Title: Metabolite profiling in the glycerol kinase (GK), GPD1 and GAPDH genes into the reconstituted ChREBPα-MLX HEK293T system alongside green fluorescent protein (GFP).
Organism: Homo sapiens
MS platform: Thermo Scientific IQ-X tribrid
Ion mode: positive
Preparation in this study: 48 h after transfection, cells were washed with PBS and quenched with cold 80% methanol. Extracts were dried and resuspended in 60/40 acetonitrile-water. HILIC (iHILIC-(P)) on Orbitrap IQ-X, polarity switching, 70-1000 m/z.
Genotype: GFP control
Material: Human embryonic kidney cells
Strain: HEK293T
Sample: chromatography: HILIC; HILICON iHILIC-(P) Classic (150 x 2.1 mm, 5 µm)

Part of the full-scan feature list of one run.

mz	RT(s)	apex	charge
242.175	170	4.6e4	-
505.170	170	4.6e4	-
193.098	170	3.8e4	-
338.132	170	3.5e4	-
220.131	172	4.5e5	-
134.060	172	3.0e5	-
92.037	172	1.5e5	-
470.214	172	9.7e4	-
134.081	172	6.9e4	-
106.086	172	4.8e4	-
298.140	172	4.2e4	-
170.071	173	4.6e5	-
447.215	173	3.1e5	1
250.094	173	3.1e5	1
124.076	173	1.3e5	-
446.218	173	1.1e5	-
170.097	173	9.9e4	-
467.214	173	8.9e4	-
272.161	173	8.1e4	-
173.089	173	6.2e4	-
252.109	173	5.8e4	-
193.108	173	5.7e4	-
140.082	173	5.3e4	-
362.048	173	4.1e4	-
223.108	173	3.7e4	-
220.981	173	3.5e4	-
102.128	175	3.7e5	-
268.098	175	1.1e5	-
245.113	176	4.4e4	-
324.092	178	2.3e5	-
194.118	178	2.1e5	-
263.096	178	1.9e5	1
305.125	178	1.0e5	-
323.096	178	6.3e4	-
149.082	178	5.2e4	-
175.079	178	4.2e4	-
218.067	179	4.8e4	-
149.023	179	3.7e4	-
307.132	179	3.5e4	-
152.107	179	3.4e4	-
246.115	181	9.4e4	-
139.915	181	4.9e4	-
148.097	182	9.4e4	-
113.071	188	7.2e4	-
208.133	188	6.9e4	-
182.056	188	5.5e4	-
230.104	188	4.7e4	-
86.060	190	3.1e5	1
258.170	190	1.7e5	1
216.123	190	7.2e4	-
120.102	190	7.1e4	-
228.105	190	4.8e4	-
220.145	190	4.6e4	-
137.046	191	3.6e5	1
321.060	191	6.0e4	-
99.055	194	2.0e5	-
74.060	196	8.6e4	-
220.098	196	5.8e4	-
302.197	196	4.8e4	-
90.055	197	5.3e5	-
98.024	197	3.9e4	-
304.212	199	9.2e4	1
154.061	199	6.7e4	-
206.118	200	6.1e5	1
272.186	200	2.9e5	1
246.158	200	1.8e5	-
110.060	200	5.5e4	-
286.104	200	4.0e4	-
249.178	200	3.6e4	-
90.055	206	5.4e5	-
151.061	206	1.9e5	-
221.126	206	4.7e4	-
187.097	208	1.0e5	-
283.104	208	9.5e4	-
246.182	209	2.6e5	-
230.085	211	3.0e5	1
224.128	211	1.4e5	-
116.034	211	5.9e4	-
468.200	211	5.2e4	-
98.024	211	4.9e4	-
296.030	211	4.6e4	-
318.136	212	6.4e5	1
251.078	212	4.2e5	1
83.060	212	3.0e5	-
184.097	212	2.8e5	-
137.046	212	2.5e5	-
485.171	212	2.5e5	1
99.055	212	1.9e5	-
340.118	212	1.9e5	1
317.139	212	1.5e5	-
220.102	212	1.4e5	-
355.095	212	1.1e5	-
289.034	212	1.1e5	-
273.060	212	4.8e4	-
339.122	212	4.7e4	-
244.105	212	4.2e4	-
261.121	212	3.4e4	-
220.105	213	4.7e5	-
220.108	213	3.9e5	-
150.113	213	3.5e5	1
469.197	213	1.9e5	1
125.071	215	2.4e5	-
262.074	215	4.2e4	-
172.097	216	3.6e5	1
243.103	216	3.2e5	-
86.096	216	1.7e5	-
175.108	216	1.5e5	1
461.211	216	9.8e4	-
310.202	216	8.0e4	-
223.126	216	7.9e4	-
484.174	216	7.1e4	-
159.076	216	6.0e4	-
221.134	216	4.3e4	-
264.968	216	3.7e4	-
90.055	218	6.2e5	-
356.092	218	4.2e5	1
312.131	218	2.7e5	1
220.134	218	1.7e5	-
248.128	218	1.7e5	-
436.229	218	1.4e5	-
352.106	218	6.4e4	-
245.113	218	5.6e4	-
421.199	218	5.6e4	-
316.151	218	5.1e4	-
361.214	218	4.9e4	-
369.214	218	4.0e4	-
206.085	218	3.6e4	-
180.088	219	7.3e4	-
220.141	219	6.9e4	-
295.048	219	5.1e4	-
378.074	219	4.4e4	-
86.096	221	2.5e5	-
232.136	221	2.3e5	1
155.082	221	1.4e5	-
231.139	221	6.6e4	-
192.087	221	6.5e4	-
365.208	221	6.2e4	-
135.115	221	5.2e4	-
116.107	221	3.8e4	-
157.134	221	3.4e4	-
144.982	222	4.3e5	1
377.146	222	2.6e5	1
239.139	222	1.4e5	-
238.108	222	8.7e4	-
264.144	222	8.5e4	-
400.245	222	8.1e4	1
191.092	222	5.0e4	-
405.200	222	4.9e4	-
305.117	222	4.7e4	-
117.066	222	4.0e4	-
280.097	222	3.9e4	-
240.160	222	3.6e4	-
415.102	222	3.4e4	-
339.102	222	3.4e4	-
104.107	224	3.5e5	-
162.076	224	3.5e5	1
125.071	224	2.6e5	-
99.055	224	2.6e5	-
81.045	224	2.3e5	-
102.128	224	2.2e5	-
158.154	224	1.6e5	-
194.154	224	1.3e5	-
237.124	224	1.1e5	-
257.150	224	7.7e4	-
245.150	224	6.9e4	-
526.432	224	5.3e4	-
239.149	224	5.2e4	-
241.155	224	5.0e4	-
402.188	224	4.3e4	-
204.143	224	4.3e4	-
237.196	224	4.2e4	-
218.102	224	3.9e4	-
112.051	225	5.6e5	-
172.073	225	4.9e4	-
277.095	225	3.7e4	-
257.113	227	2.2e5	-
284.295	227	3.8e4	-
101.071	228	1.6e5	-
209.129	228	1.5e5	-
266.139	228	9.2e4	-
252.025	228	4.0e4	-
94.930	228	3.5e4	-
219.080	229	2.5e5	-
236.128	229	1.6e5	-
100.039	229	5.2e4	-
341.182	229	4.8e4	-
421.174	229	4.1e4	-
452.395	229	3.6e4	-
83.060	231	3.8e5	-
146.980	231	1.8e5	-
92.037	231	1.7e5	-
515.210	231	1.5e5	-
306.077	231	7.8e4	-
290.117	231	7.3e4	-
233.089	231	6.1e4	-
231.225	231	5.9e4	-
296.065	231	4.1e4	-
248.170	231	4.0e4	-
496.421	231	3.8e4	-
352.198	231	3.4e4	-
158.118	232	5.6e5	1
233.152	232	4.9e5	-
173.081	232	4.3e5	1
187.058	232	3.8e5	-
306.148	232	3.7e5	-
128.071	232	3.2e5	-
176.092	232	3.1e5	-
224.074	232	3.0e5	1
203.032	232	3.0e5	-
147.065	232	3.0e5	-
158.081	232	2.4e5	-
119.070	232	2.4e5	-
103.039	232	1.8e5	-
384.117	232	1.8e5	-
343.198	232	1.5e5	-
204.123	232	1.2e5	-
290.143	232	1.2e5	-
212.032	232	1.1e5	-
87.044	232	9.6e4	-
137.059	232	9.1e4	-
121.966	232	7.8e4	-
193.064	232	7.6e4	-
727.388	232	7.4e4	-
306.112	232	7.1e4	-
284.161	232	5.3e4	-
89.060	232	5.2e4	-
223.027	232	4.5e4	-
222.079	232	4.3e4	-
570.458	232	4.2e4	-
290.197	232	3.9e4	-
71.050	232	3.8e4	-
307.133	234	6.5e5	-
289.122	234	6.0e5	1
454.186	234	6.0e5	-
174.076	234	5.7e5	-
148.060	234	5.6e5	-
272.161	234	4.6e5	-
246.145	234	4.0e5	-
196.097	234	3.8e5	-
180.077	234	3.4e5	-
301.176	234	3.3e5	-
346.161	234	3.1e5	-
323.106	234	3.0e5	-
199.085	234	2.8e5	-
329.182	234	2.7e5	-
208.064	234	2.5e5	-
310.129	234	2.3e5	-
102.055	234	1.9e5	-
328.151	234	1.8e5	-
138.066	234	1.8e5	-
255.145	234	1.6e5	-
276.127	234	1.5e5	-
205.118	234	1.3e5	-
373.209	234	1.3e5	-
277.101	234	9.7e4	-
196.058	234	9.6e4	-
243.116	234	9.4e4	-
253.118	234	7.5e4	-
188.092	234	7.2e4	-
185.092	234	6.7e4	-
278.117	234	6.3e4	-
368.143	234	5.7e4	-
189.087	234	5.7e4	-
314.171	234	5.5e4	-
204.087	234	5.5e4	-
240.123	234	4.9e4	-
282.134	234	4.8e4	-
160.043	235	6.1e5	-
164.038	235	6.0e5	-
631.804	235	4.8e5	-
142.063	235	4.3e5	-
727.836	235	3.5e5	-
232.180	235	8.5e4	-
96.068	235	6.7e4	-
601.335	235	5.9e4	-
273.091	235	4.8e4	-
227.103	235	4.7e4	-
443.214	235	3.5e4	-
371.168	237	4.9e5	-
137.065	237	3.1e5	-
85.029	237	1.8e5	-
257.054	237	1.4e5	-
422.214	237	1.3e5	1
219.098	237	1.2e5	-
248.094	237	1.0e5	-
130.050	237	9.7e4	-
175.108	237	9.1e4	-
713.372	237	8.5e4	-
241.080	237	7.1e4	-
207.998	237	6.4e4	-
231.098	237	6.2e4	-
106.050	237	6.0e4	-
333.123	237	5.2e4	-
302.135	237	5.2e4	-
115.063	238	5.4e5	1
328.096	238	2.8e5	-
102.128	238	2.6e5	-
201.087	238	1.9e5	-
269.125	238	1.8e5	-
207.124	238	1.4e5	-
366.095	238	1.1e5	-
199.144	238	7.9e4	-
182.081	238	7.3e4	-
179.049	238	4.9e4	-
318.166	238	4.0e4	-
460.170	238	3.8e4	-
216.136	238	3.5e4	-
114.061	240	2.1e5	-
152.022	240	1.7e5	-
228.122	240	1.1e5	-
114.074	240	9.2e4	-
350.121	240	7.8e4	-
114.070	241	5.8e5	1
192.102	241	3.0e5	1
114.072	241	1.8e5	-
86.071	241	1.2e5	-
136.048	241	1.1e5	-
325.154	241	1.1e5	1
72.081	241	5.6e4	-
268.118	241	3.4e4	-
85.076	243	4.8e5	-
103.087	243	3.7e5	1
119.082	243	3.1e5	-
115.087	243	1.4e5	-
126.103	243	9.5e4	-
128.118	243	7.2e4	-
122.071	243	6.8e4	-
214.144	243	6.4e4	-
97.076	243	5.4e4	-
111.092	243	5.1e4	-
87.055	243	4.6e4	-
153.113	243	4.3e4	-
279.132	244	9.4e4	-
355.173	244	9.0e4	-
274.165	246	1.8e5	1
260.124	246	8.3e4	-
206.103	246	5.4e4	-
176.128	246	4.1e4	-
250.987	246	3.5e4	-
232.118	246	3.5e4	-
158.081	247	5.5e5	1
126.066	247	2.4e5	-
186.076	247	2.2e5	-
242.114	247	9.0e4	-
250.129	247	6.0e4	-
210.076	247	4.7e4	-
140.071	247	4.3e4	-
737.286	249	5.6e5	1
753.260	249	4.1e5	1
201.124	249	2.9e5	1
342.170	249	2.6e5	1
975.384	249	2.5e5	1
455.218	249	1.5e5	1
409.212	249	1.2e5	1
991.358	249	9.7e4	-
195.113	249	7.6e4	-
566.239	249	5.3e4	-
475.189	249	5.2e4	-
334.082	249	3.8e4	-
715.304	250	5.6e5	1
137.046	250	5.6e5	1
953.402	250	1.4e5	1
131.118	250	1.3e5	-
404.172	250	8.9e4	-
332.146	250	8.8e4	-
157.134	250	7.4e4	-
119.300	250	4.6e4	-
119.303	250	3.6e4	-
234.134	250	3.5e4	-
432.184	250	3.5e4	-
132.102	252	4.4e5	-
192.069	252	2.2e5	-
162.113	252	1.5e5	-
227.114	252	9.2e4	-
450.194	253	2.5e5	1
297.160	253	7.5e4	-
129.102	253	5.9e4	-
167.070	253	5.3e4	-
170.093	253	5.3e4	-
276.101	253	3.7e4	-
259.074	253	3.6e4	-
275.106	255	3.9e5	1
266.056	255	2.5e5	-
250.082	255	1.8e5	-
221.092	255	1.5e5	-
532.254	255	1.5e5	-
330.060	255	1.2e5	-
152.032	255	1.1e5	-
275.160	255	1.1e5	-
568.159	255	8.1e4	-
306.077	255	8.0e4	-
234.077	255	7.9e4	-
132.066	255	7.1e4	-
156.077	255	6.9e4	-
284.161	255	5.3e4	-
248.149	255	5.1e4	-
246.134	255	4.0e4	-
191.111	255	3.8e4	-
408.198	255	3.7e4	-
213.087	255	3.6e4	-
